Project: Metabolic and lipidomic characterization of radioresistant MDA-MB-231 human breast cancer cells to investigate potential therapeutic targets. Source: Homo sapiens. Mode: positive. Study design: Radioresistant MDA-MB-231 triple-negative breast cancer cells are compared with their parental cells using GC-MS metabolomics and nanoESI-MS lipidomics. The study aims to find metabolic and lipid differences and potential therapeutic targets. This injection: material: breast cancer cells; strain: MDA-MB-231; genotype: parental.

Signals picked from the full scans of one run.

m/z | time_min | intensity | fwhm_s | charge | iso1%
1010.4 | 1.47 | 4.0e4 | 6 | - | -
788.7 | 1.47 | 5.6e4 | 6 | - | -
1013.3 | 1.47 | 3.9e4 | 3 | - | -
734.6 | 1.47 | 3.8e4 | 8 | - | -
802.9 | 1.48 | 9.3e4 | 9 | - | -
786.6 | 1.48 | 1.3e5 | 14 | - | -
818.6 | 1.48 | 5.0e4 | 8 | - | -
595.0 | 1.48 | 4.2e4 | 6 | - | -
563.1 | 1.49 | 5.4e4 | 6 | 1 | 52
758.7 | 1.49 | 4.5e4 | 10 | - | -
594.8 | 1.49 | 4.2e4 | 9 | - | -
802.6 | 1.50 | 7.2e4 | 3 | - | -
1011.6 | 1.51 | 9.1e4 | 1 | - | -
801.2 | 1.51 | 5.5e4 | 7 | - | -
1013.1 | 1.51 | 5.2e4 | 5 | 1 | 54
761.6 | 1.51 | 6.5e4 | 8 | - | -
732.5 | 1.52 | 6.0e4 | 2 | - | -
563.2 | 1.52 | 5.2e4 | 4 | - | -
506.6 | 1.52 | 1.3e5 | 8 | - | -
786.1 | 1.52 | 7.2e4 | 5 | - | -
1010.7 | 1.52 | 6.4e4 | 3 | - | -
804.0 | 1.52 | 5.6e4 | 20 | - | -
758.8 | 1.53 | 4.6e4 | 4 | - | -
507.6 | 1.53 | 4.8e4 | 3 | - | -
819.5 | 1.53 | 4.5e4 | 5 | - | -
594.6 | 1.53 | 4.5e4 | 3 | - | -
789.5 | 1.53 | 4.0e4 | 8 | - | -
803.4 | 1.53 | 8.1e4 | 7 | 1 | 59
819.0 | 1.53 | 5.5e4 | 16 | - | -
803.6 | 1.53 | 5.2e4 | 1 | - | -
782.6 | 1.53 | 3.9e4 | 10 | - | -
1012.8 | 1.54 | 5.8e4 | 1 | 1 | 68
761.6 | 1.54 | 5.7e4 | 6 | - | -
1012.4 | 1.54 | 8.4e4 | 7 | - | -
788.3 | 1.54 | 8.5e4 | 21 | - | -
1011.0 | 1.55 | 8.0e4 | 1 | 1 | 93
787.5 | 1.55 | 1.1e5 | 1 | - | -
507.6 | 1.55 | 5.2e4 | 4 | 1 | 46
732.5 | 1.56 | 6.7e4 | 5 | - | -
1013.3 | 1.56 | 5.1e4 | 8 | - | -
760.6 | 1.56 | 1.1e5 | 3 | - | -
758.6 | 1.57 | 3.9e4 | 8 | - | -
758.4 | 1.57 | 4.3e4 | 5 | - | -
507.6 | 1.57 | 5.5e4 | 6 | - | -
819.3 | 1.57 | 5.3e4 | 9 | - | -
610.7 | 1.57 | 3.8e4 | 3 | - | -
761.0 | 1.57 | 8.9e4 | 2 | - | -
787.4 | 1.58 | 1.3e5 | 10 | - | -
506.6 | 1.58 | 1.2e5 | 4 | - | -
800.6 | 1.58 | 5.2e4 | 4 | - | -
1010.3 | 1.58 | 4.4e4 | 4 | - | -
802.2 | 1.58 | 5.9e4 | 6 | - | -
720.4 | 1.59 | 4.5e4 | 7 | - | -
1011.4 | 1.59 | 1.1e5 | 7 | - | -
563.1 | 1.59 | 5.1e4 | 7 | - | -
789.1 | 1.59 | 4.8e4 | 5 | 1 | 50
579.0 | 1.59 | 3.8e4 | 5 | - | -
578.4 | 1.59 | 3.7e4 | 1 | - | -
1012.8 | 1.59 | 6.5e4 | 2 | - | -
804.4 | 1.59 | 4.9e4 | 4 | - | -
732.5 | 1.60 | 6.7e4 | 6 | - | -
800.8 | 1.60 | 5.2e4 | 2 | - | -
784.7 | 1.60 | 4.1e4 | 11 | - | -
787.1 | 1.61 | 1.3e5 | 2 | - | -
802.9 | 1.61 | 7.3e4 | 2 | - | -
595.0 | 1.61 | 4.2e4 | 6 | - | -
818.8 | 1.61 | 5.6e4 | 8 | - | -
800.9 | 1.61 | 6.5e4 | 9 | - | -
1010.8 | 1.61 | 7.0e4 | 2 | - | -
804.0 | 1.61 | 5.4e4 | 13 | - | -
1011.6 | 1.62 | 1.1e5 | 4 | - | -
802.6 | 1.62 | 6.1e4 | 2 | - | -
788.5 | 1.63 | 7.2e4 | 16 | - | -
786.9 | 1.64 | 1.4e5 | 10 | - | -
803.0 | 1.64 | 8.2e4 | 10 | - | -
802.2 | 1.64 | 6.2e4 | 4 | - | -
563.2 | 1.64 | 5.8e4 | 5 | - | -
594.9 | 1.64 | 4.4e4 | 5 | 1 | 59
803.3 | 1.64 | 7.1e4 | 5 | - | -
732.6 | 1.65 | 7.6e4 | 6 | 1 | 47
1012.7 | 1.65 | 6.9e4 | 1 | - | -
800.6 | 1.65 | 4.3e4 | 3 | - | -
760.6 | 1.65 | 1.2e5 | 8 | 1 | 50
820.3 | 1.66 | 3.7e4 | 4 | - | -
1012.0 | 1.66 | 7.7e4 | 7 | - | -
818.6 | 1.66 | 5.7e4 | 2 | - | -
759.9 | 1.66 | 4.3e4 | 3 | - | -
786.7 | 1.67 | 1.3e5 | 7 | - | -
578.7 | 1.67 | 3.9e4 | 17 | 1 | 57
1012.5 | 1.67 | 7.9e4 | 4 | 1 | 64
746.5 | 1.67 | 3.9e4 | 5 | - | -
507.7 | 1.67 | 3.8e4 | 1 | 1 | 45
1010.4 | 1.68 | 4.9e4 | 6 | - | -
804.3 | 1.68 | 4.8e4 | 6 | - | -
762.0 | 1.68 | 4.5e4 | 2 | - | -
1013.2 | 1.68 | 5.2e4 | 12 | - | -
733.4 | 1.68 | 3.7e4 | 6 | - | -
758.6 | 1.69 | 4.8e4 | 2 | - | -
562.9 | 1.69 | 4.0e4 | 2 | - | -
785.9 | 1.70 | 4.8e4 | 5 | - | -
785.2 | 1.70 | 4.3e4 | 8 | - | -
720.5 | 1.70 | 4.3e4 | 5 | - | -
802.8 | 1.70 | 7.9e4 | 7 | - | -
819.4 | 1.70 | 5.5e4 | 6 | - | -
1012.6 | 1.70 | 7.1e4 | 2 | - | -
802.0 | 1.70 | 5.0e4 | 5 | - | -
1012.4 | 1.71 | 8.4e4 | 7 | - | -
732.5 | 1.71 | 6.2e4 | 3 | - | -
788.2 | 1.71 | 8.4e4 | 23 | - | -
801.1 | 1.71 | 6.2e4 | 13 | - | -
720.5 | 1.71 | 4.2e4 | 4 | - | -
610.8 | 1.71 | 4.0e4 | 7 | - | -
578.9 | 1.72 | 3.8e4 | 9 | - | -
819.1 | 1.72 | 5.7e4 | 14 | - | -
801.6 | 1.72 | 4.5e4 | 5 | - | -
758.6 | 1.72 | 4.4e4 | 6 | - | -
595.3 | 1.72 | 4.1e4 | 3 | - | -
761.5 | 1.72 | 6.1e4 | 4 | - | -
802.4 | 1.72 | 5.9e4 | 4 | - | -
787.5 | 1.73 | 1.2e5 | 6 | 1 | 49
1011.5 | 1.73 | 1.1e5 | 6 | - | -
507.6 | 1.73 | 5.6e4 | 4 | 1 | 36
563.5 | 1.73 | 4.1e4 | 3 | - | -
1013.6 | 1.73 | 3.9e4 | 3 | - | -
563.2 | 1.73 | 5.1e4 | 8 | - | -
1013.5 | 1.73 | 4.9e4 | 9 | - | -
820.0 | 1.73 | 4.3e4 | 6 | - | -
787.2 | 1.73 | 1.5e5 | 12 | - | -
506.6 | 1.73 | 1.3e5 | 8 | - | -
804.1 | 1.73 | 5.1e4 | 4 | - | -
760.5 | 1.74 | 1.1e5 | 1 | 1 | 68
1011.1 | 1.74 | 9.5e4 | 8 | - | -
1010.6 | 1.74 | 5.8e4 | 5 | - | -
786.6 | 1.74 | 1.3e5 | 3 | - | -
759.9 | 1.74 | 3.9e4 | 3 | - | -
1011.6 | 1.75 | 9.3e4 | 2 | - | -
803.2 | 1.75 | 7.4e4 | 3 | - | -
800.9 | 1.75 | 6.0e4 | 2 | 1 | 78
787.3 | 1.75 | 1.3e5 | 3 | - | -
760.6 | 1.75 | 1.2e5 | 2 | - | -
789.4 | 1.75 | 4.1e4 | 7 | - | -
786.0 | 1.75 | 5.0e4 | 2 | - | -
732.6 | 1.75 | 6.9e4 | 3 | - | -
788.2 | 1.76 | 7.9e4 | 2 | - | -
803.2 | 1.76 | 7.7e4 | 2 | 1 | 53
819.4 | 1.76 | 5.4e4 | 5 | - | -
785.0 | 1.76 | 4.4e4 | 6 | - | -
787.8 | 1.76 | 1.0e5 | 21 | - | -
595.2 | 1.76 | 4.1e4 | 1 | - | -
803.4 | 1.76 | 7.2e4 | 1 | 1 | 57
758.7 | 1.76 | 4.1e4 | 2 | 1 | 76
1012.4 | 1.76 | 8.2e4 | 1 | - | -
760.7 | 1.77 | 8.9e4 | 1 | 1 | 57
785.5 | 1.77 | 4.1e4 | 4 | - | -
595.0 | 1.77 | 4.1e4 | 10 | - | -
1009.3 | 1.77 | 3.9e4 | 4 | - | -
789.1 | 1.77 | 4.7e4 | 10 | - | -
784.6 | 1.77 | 4.4e4 | 6 | - | -
761.6 | 1.77 | 5.7e4 | 4 | - | -
820.0 | 1.77 | 4.1e4 | 14 | 1 | 65
818.7 | 1.77 | 3.9e4 | 4 | - | -
1012.8 | 1.77 | 6.3e4 | 0 | - | -
507.7 | 1.77 | 4.3e4 | 1 | - | -
595.6 | 1.80 | 4.8e4 | 2 | 1 | 57
579.2 | 1.80 | 4.6e4 | 1 | - | -
579.7 | 1.80 | 4.3e4 | 1 | - | -
593.2 | 1.80 | 3.9e4 | 3 | - | -
610.6 | 1.80 | 3.8e4 | 1 | - | -
760.6 | 1.82 | 7.1e4 | 1 | 1 | 43
787.0 | 1.82 | 6.7e4 | 1 | - | -
818.8 | 1.82 | 6.6e4 | 1 | - | -
506.6 | 1.82 | 6.1e4 | 1 | 1 | 49
802.9 | 1.82 | 5.8e4 | 1 | 1 | 72
787.3 | 1.82 | 5.8e4 | 1 | - | -
611.0 | 1.82 | 5.7e4 | 2 | - | -
787.7 | 1.82 | 5.7e4 | 1 | 1 | 38
615.1 | 1.82 | 5.6e4 | 1 | 1 | 50
563.2 | 1.82 | 5.1e4 | 1 | 1 | 44
801.2 | 1.82 | 4.7e4 | 2 | 1 | 69
800.9 | 1.82 | 4.6e4 | 1 | 1 | 68
608.7 | 1.82 | 4.5e4 | 1 | - | -
1011.4 | 1.82 | 4.5e4 | 1 | 1 | 63
609.2 | 1.82 | 4.3e4 | 3 | - | -
610.2 | 1.82 | 4.3e4 | 2 | - | -
578.8 | 1.82 | 4.2e4 | 1 | - | -
819.4 | 1.82 | 4.0e4 | 2 | 1 | 80
594.4 | 1.82 | 4.0e4 | 1 | - | -
820.1 | 1.82 | 4.0e4 | 2 | 1 | 54
819.0 | 1.86 | 6.0e4 | 2 | 1 | 54
609.1 | 1.86 | 4.6e4 | 2 | - | -
592.7 | 1.86 | 3.7e4 | 3 | 1 | 58
609.4 | 1.86 | 3.7e4 | 2 | - | -
506.6 | 1.87 | 1.1e5 | 4 | 1 | 27
787.2 | 1.87 | 1.1e5 | 2 | 1 | 61
1011.0 | 1.87 | 9.9e4 | 2 | 1 | 76
1012.4 | 1.87 | 7.3e4 | 2 | - | -
802.5 | 1.87 | 5.1e4 | 2 | - | -
800.7 | 1.87 | 4.7e4 | 2 | - | -
801.4 | 1.87 | 4.5e4 | 2 | - | -
1010.5 | 1.87 | 4.5e4 | 3 | - | -
611.0 | 1.87 | 4.4e4 | 2 | - | -
608.7 | 1.87 | 4.1e4 | 2 | - | -
595.3 | 1.87 | 4.0e4 | 1 | 1 | 54
610.4 | 1.87 | 3.9e4 | 3 | - | -
818.5 | 1.87 | 3.9e4 | 4 | - | -
578.6 | 1.87 | 3.8e4 | 2 | - | -
578.9 | 1.87 | 3.8e4 | 4 | - | -
633.2 | 1.87 | 3.8e4 | 2 | 1 | 40
787.6 | 1.88 | 5.7e4 | 3 | - | -
1011.3 | 1.89 | 9.7e4 | 3 | - | -
818.8 | 1.89 | 5.7e4 | 3 | 1 | 57
610.7 | 1.89 | 5.5e4 | 2 | 1 | 35
732.6 | 1.89 | 5.5e4 | 2 | 1 | 65
801.6 | 1.89 | 4.7e4 | 3 | - | -
761.1 | 1.89 | 4.6e4 | 2 | 1 | 62
563.2 | 1.89 | 4.4e4 | 2 | 1 | 54
784.7 | 1.89 | 4.4e4 | 2 | 1 | 59
595.0 | 1.89 | 4.2e4 | 2 | - | -
760.7 | 1.89 | 9.9e4 | 1 | 1 | 43
803.0 | 1.89 | 6.9e4 | 3 | 1 | 65
801.0 | 1.89 | 6.9e4 | 2 | 1 | 69
788.6 | 1.89 | 4.7e4 | 3 | 1 | 70
801.9 | 1.89 | 4.4e4 | 3 | - | -
788.3 | 1.90 | 5.7e4 | 3 | - | -
507.6 | 1.90 | 3.9e4 | 3 | - | -
760.5 | 1.90 | 8.3e4 | 1 | 1 | 64
594.6 | 1.90 | 4.3e4 | 2 | - | -
732.7 | 1.90 | 4.2e4 | 1 | - | -
562.8 | 1.92 | 3.7e4 | 1 | 1 | 46
788.5 | 1.92 | 6.0e4 | 1 | 1 | 52
761.4 | 1.92 | 5.1e4 | 1 | 1 | 43
819.2 | 1.92 | 5.1e4 | 1 | 1 | 64
818.5 | 1.92 | 3.9e4 | 1 | - | -
760.5 | 1.92 | 9.7e4 | 1 | 1 | 45
506.6 | 1.92 | 8.9e4 | 2 | 1 | 33
1011.3 | 1.92 | 8.7e4 | 1 | 1 | 82
786.9 | 1.92 | 8.6e4 | 1 | - | -
803.1 | 1.92 | 6.8e4 | 1 | 1 | 57
801.2 | 1.92 | 5.2e4 | 1 | - | -
802.5 | 1.92 | 4.6e4 | 1 | - | -
804.1 | 1.92 | 4.5e4 | 4 | 1 | 63
801.8 | 1.92 | 4.2e4 | 1 | - | -
800.5 | 1.92 | 4.1e4 | 1 | - | -
563.3 | 1.92 | 3.9e4 | 1 | 1 | 55
785.0 | 1.92 | 3.9e4 | 1 | - | -
1011.1 | 1.93 | 1.0e5 | 1 | - | -
786.6 | 1.93 | 8.3e4 | 1 | - | -
802.7 | 1.93 | 6.4e4 | 2 | - | -
732.5 | 1.93 | 5.9e4 | 1 | 1 | 65
1010.6 | 1.93 | 4.5e4 | 1 | - | -
761.1 | 1.93 | 4.3e4 | 1 | - | -
818.8 | 1.93 | 4.1e4 | 1 | 1 | 76
758.7 | 1.93 | 4.1e4 | 1 | 1 | 57
1011.5 | 1.93 | 1.0e5 | 4 | 1 | 81
787.3 | 1.93 | 8.4e4 | 1 | - | -
1013.2 | 1.93 | 4.5e4 | 2 | 1 | 64
788.5 | 1.94 | 7.2e4 | 1 | 1 | 56
762.1 | 1.94 | 5.0e4 | 1 | - | -
804.4 | 1.94 | 4.0e4 | 1 | 1 | 62
1010.6 | 1.95 | 4.2e4 | 2 | - | -
